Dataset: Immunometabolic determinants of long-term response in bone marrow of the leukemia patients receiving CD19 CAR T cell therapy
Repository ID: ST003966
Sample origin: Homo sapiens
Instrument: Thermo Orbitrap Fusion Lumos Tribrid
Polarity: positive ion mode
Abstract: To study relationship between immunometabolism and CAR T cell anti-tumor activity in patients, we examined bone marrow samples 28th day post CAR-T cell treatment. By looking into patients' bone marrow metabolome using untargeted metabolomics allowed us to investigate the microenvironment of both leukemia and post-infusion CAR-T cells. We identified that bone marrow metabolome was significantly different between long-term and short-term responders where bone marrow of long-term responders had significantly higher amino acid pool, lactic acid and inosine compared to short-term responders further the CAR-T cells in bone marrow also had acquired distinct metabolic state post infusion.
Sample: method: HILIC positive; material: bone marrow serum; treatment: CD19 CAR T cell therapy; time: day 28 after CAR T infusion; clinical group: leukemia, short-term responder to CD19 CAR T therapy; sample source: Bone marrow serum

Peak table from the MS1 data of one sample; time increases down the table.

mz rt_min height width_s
490.2799 2.62 6.7e5 74
280.1366 2.62 5.9e5 20
338.1576 2.62 4.3e5 19
264.1463 2.62 4.0e5 19
213.1134 2.62 2.6e5 59
174.0744 2.62 2.4e5 53
158.0600 2.62 2.1e5 14
344.2277 2.62 2.1e5 12
222.1490 2.62 1.9e5 22
239.0912 2.62 1.8e5 9
272.1857 2.63 1.7e5 53
111.0804 2.65 1.7e5 21
352.3210 2.66 5.4e5 100
132.0444 2.66 3.0e5 19
142.1227 2.66 1.9e5 28
137.0709 2.67 1.6e6 3
793.5928 2.67 4.9e5 21
139.0502 2.67 4.5e5 12
790.5739 2.67 4.4e5 15
175.0503 2.67 3.5e5 27
241.0933 2.67 3.5e5 12
301.1381 2.67 2.0e5 7
185.0921 2.67 2.0e5 13
294.2064 2.67 1.8e5 24
178.2899 2.68 7.1e5 5
280.0486 2.68 6.8e5 18
242.2116 2.68 2.1e5 76
167.0927 2.69 5.5e5 14
121.0396 2.69 3.9e5 11
161.0921 2.69 1.9e5 23
279.0934 2.70 4.9e5 8
207.1239 2.70 2.3e5 17
137.0709 2.71 1.3e6 5
125.0709 2.71 1.2e6 8
149.0709 2.71 8.4e5 68
208.9986 2.71 1.8e5 23
792.5894 2.72 9.3e5 20
130.0864 2.72 1.8e5 34
107.0491 2.73 1.7e6 7
95.0603 2.73 3.1e5 51
